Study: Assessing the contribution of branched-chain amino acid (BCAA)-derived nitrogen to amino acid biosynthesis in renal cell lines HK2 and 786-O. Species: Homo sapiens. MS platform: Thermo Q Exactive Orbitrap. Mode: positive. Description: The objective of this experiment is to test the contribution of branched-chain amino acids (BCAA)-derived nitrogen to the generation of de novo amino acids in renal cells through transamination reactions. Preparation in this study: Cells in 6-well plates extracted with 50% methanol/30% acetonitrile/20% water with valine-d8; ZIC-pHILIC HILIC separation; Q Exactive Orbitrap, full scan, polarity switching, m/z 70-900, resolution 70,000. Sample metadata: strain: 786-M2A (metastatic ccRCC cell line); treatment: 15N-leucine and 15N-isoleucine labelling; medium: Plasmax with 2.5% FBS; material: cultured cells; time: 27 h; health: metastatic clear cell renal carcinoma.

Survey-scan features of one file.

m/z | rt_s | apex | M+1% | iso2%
147.168 | 700 | 4.2e5 | - | -
195.122 | 700 | 3.9e5 | - | -
144.065 | 700 | 2.7e5 | - | -
126.055 | 700 | 1.6e5 | - | -
187.079 | 700 | 1.2e5 | - | -
646.034 | 700 | 1.1e5 | - | -
220.177 | 700 | 9.8e4 | - | -
127.086 | 701 | 1.8e5 | - | -
262.150 | 703 | 1.0e5 | - | -
425.043 | 704 | 1.1e5 | - | -
92.070 | 705 | 1.1e5 | - | -
349.066 | 705 | 1.0e5 | - | -
324.058 | 706 | 4.4e5 | - | -
274.091 | 706 | 1.8e5 | - | -
104.101 | 706 | 1.4e5 | - | -
237.195 | 706 | 1.3e5 | - | -
261.241 | 706 | 9.0e4 | - | -
186.112 | 706 | 8.3e4 | - | -
106.086 | 708 | 3.2e5 | - | -
615.152 | 708 | 3.1e5 | 26 | -
292.102 | 708 | 1.5e5 | - | -
88.075 | 709 | 8.2e5 | - | -
86.096 | 709 | 3.5e5 | - | -
141.050 | 709 | 1.1e5 | - | -
254.173 | 709 | 8.8e4 | - | -
268.892 | 710 | 2.7e5 | - | -
274.909 | 710 | 2.0e5 | - | -
117.065 | 710 | 9.4e4 | - | -
144.927 | 710 | 8.7e4 | - | -
136.075 | 712 | 8.7e5 | - | -
202.921 | 712 | 3.9e5 | - | -
234.917 | 712 | 3.5e5 | - | -
104.096 | 712 | 3.5e5 | - | -
147.162 | 712 | 2.8e5 | - | -
104.119 | 712 | 2.4e5 | - | -
168.945 | 712 | 2.0e5 | - | -
203.955 | 712 | 1.4e5 | - | -
104.112 | 712 | 1.2e5 | - | -
318.899 | 712 | 1.0e5 | - | -
301.140 | 712 | 9.4e4 | - | -
179.127 | 712 | 9.4e4 | - | -
242.913 | 712 | 9.2e4 | - | -
308.885 | 713 | 1.7e5 | - | -
160.180 | 713 | 1.4e5 | - | -
137.983 | 713 | 1.4e5 | - | -
162.928 | 713 | 1.3e5 | - | -
221.138 | 713 | 1.0e5 | - | -
136.949 | 713 | 9.2e4 | - | -
105.104 | 714 | 2.9e5 | - | -
335.156 | 714 | 1.6e5 | - | -
182.084 | 714 | 1.3e5 | - | -
338.265 | 714 | 1.0e5 | - | -
309.202 | 715 | 5.5e5 | 23 | -
310.234 | 715 | 3.3e5 | - | -
162.112 | 715 | 2.2e5 | - | -
304.299 | 715 | 1.5e5 | - | -
228.268 | 715 | 1.2e5 | - | -
158.165 | 715 | 1.1e5 | - | -
129.138 | 717 | 5.3e5 | - | -
232.140 | 717 | 4.9e5 | - | -
335.073 | 717 | 3.8e5 | - | -
104.097 | 717 | 1.7e5 | - | -
316.187 | 717 | 1.5e5 | - | -
212.080 | 717 | 8.7e4 | - | -
340.913 | 717 | 8.5e4 | - | -
98.984 | 718 | 7.5e5 | - | -
200.974 | 718 | 3.0e5 | - | -
104.117 | 718 | 2.9e5 | - | -
112.112 | 718 | 2.1e5 | - | -
240.966 | 718 | 1.8e5 | - | -
104.078 | 718 | 1.3e5 | - | -
105.113 | 718 | 1.3e5 | - | -
306.938 | 718 | 1.3e5 | - | -
88.050 | 718 | 1.1e5 | - | -
279.685 | 719 | 5.2e5 | 31 | -
178.992 | 719 | 3.6e5 | - | -
164.929 | 720 | 2.4e5 | - | -
277.094 | 720 | 1.3e5 | - | -
302.146 | 720 | 1.1e5 | - | -
194.117 | 722 | 4.8e5 | - | -
132.115 | 722 | 2.8e5 | - | -
158.173 | 722 | 1.1e5 | - | -
263.123 | 723 | 5.4e5 | - | -
342.201 | 723 | 1.7e5 | - | -
130.050 | 724 | 1.0e6 | - | -
309.087 | 724 | 8.8e5 | - | -
149.057 | 724 | 7.2e5 | - | -
147.076 | 724 | 5.2e5 | - | -
131.047 | 724 | 2.2e5 | - | -
120.065 | 724 | 1.5e5 | - | -
500.816 | 724 | 1.1e5 | - | -
450.017 | 724 | 1.0e5 | - | -
247.047 | 724 | 1.0e5 | - | -
202.107 | 724 | 9.2e4 | - | -
380.857 | 726 | 2.8e5 | - | -
310.085 | 726 | 1.6e5 | - | -
478.833 | 726 | 1.3e5 | - | -
142.026 | 727 | 4.3e5 | - | -
171.076 | 727 | 1.5e5 | - | -
293.097 | 727 | 1.5e5 | - | -
